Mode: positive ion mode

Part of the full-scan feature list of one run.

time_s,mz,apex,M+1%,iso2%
159,332.218,7.8e3,-,-
159,683.239,6.5e3,-,-
159,458.256,1.9e4,53,-
159,325.205,1.2e4,-,-
159,466.297,1.0e4,-,-
159,487.303,9.0e3,-,-
159,392.199,9.0e3,-,-
159,391.947,8.6e3,-,-
159,452.265,7.2e3,69,-
159,539.284,6.8e3,-,-
160,393.210,3.5e4,16,-
160,593.707,3.2e4,-,-
160,594.311,3.0e4,-,-
160,388.253,2.4e4,-,-
160,742.126,2.1e4,46,-
160,706.518,2.0e4,-,-
160,495.091,1.6e4,59,-
160,371.226,1.5e4,-,-
160,594.511,1.3e4,-,-
160,741.883,1.2e4,139,-
160,494.928,1.1e4,84,-
160,495.592,6.7e3,-,-
160,601.701,5.8e3,-,-
160,751.617,5.7e3,-,-
160,728.047,5.5e3,88,-
160,601.300,5.5e3,-,-
160,571.503,5.4e3,-,-
160,617.828,2.2e4,71,-
160,618.206,2.1e4,-,-
160,742.135,1.9e4,52,-
160,706.662,1.2e4,-,-
160,494.272,1.2e4,-,-
160,988.311,1.1e4,-,-
160,988.113,1.1e4,-,-
160,823.260,1.0e4,-,-
160,695.993,9.9e3,93,-
160,617.699,9.7e3,-,-
160,824.262,8.9e3,-,-
160,618.451,8.3e3,-,-
160,988.511,7.5e3,49,-
160,494.023,7.3e3,-,-
160,571.303,6.4e3,-,-
160,830.080,5.9e3,-,-
160,706.370,3.4e4,-,-
160,823.596,3.3e4,-,-
160,705.947,3.3e4,-,-
160,617.952,3.1e4,-,-
160,823.427,2.5e4,120,-
160,823.933,2.1e4,-,-
160,705.808,1.4e4,-,-
160,586.325,1.2e4,-,-
160,526.297,1.1e4,64,-
160,706.801,8.7e3,-,-
160,987.908,7.8e3,-,-
160,667.096,6.5e3,-,-
160,509.236,6.3e3,-,-
160,658.352,5.9e3,-,-
160,728.213,5.8e3,-,-
160,390.887,5.6e3,-,-
161,585.830,1.8e4,55,-
161,706.653,1.1e4,-,-
161,699.351,1.1e4,-,-
161,593.576,7.1e3,-,-
161,699.100,6.8e3,99,-
161,468.760,2.5e4,56,-
161,469.008,2.5e4,-,-
161,624.673,1.3e4,90,-
161,538.287,1.2e4,-,-
161,550.939,1.1e4,100,-
161,427.193,8.8e3,-,-
161,544.752,7.1e3,-,-
161,537.612,3.2e4,81,-
161,672.352,2.6e4,65,-
161,605.309,1.8e4,61,-
161,426.939,1.4e4,48,-
161,568.913,1.2e4,103,-
161,433.199,1.2e4,-,-
161,628.834,1.1e4,67,-
161,272.186,1.1e4,-,-
161,413.709,1.1e4,48,-
161,413.457,1.0e4,73,-
161,286.137,8.9e3,-,-
161,215.125,8.0e3,-,-
161,825.908,7.8e3,97,-
161,486.264,7.8e3,-,-
161,433.528,7.6e3,-,-
161,728.895,7.2e3,94,-
161,577.346,7.0e3,-,-
161,413.955,6.6e3,-,-
161,538.611,6.6e3,-,-
161,409.215,6.4e3,-,-
161,531.613,6.3e3,110,-
161,428.696,6.1e3,-,-
161,464.243,5.9e3,99,-
161,844.879,5.5e3,106,-
161,418.203,1.6e4,-,-
161,833.887,1.3e4,95,-
161,328.157,1.2e4,-,-
161,578.313,1.2e4,-,-
161,450.254,8.6e3,-,-
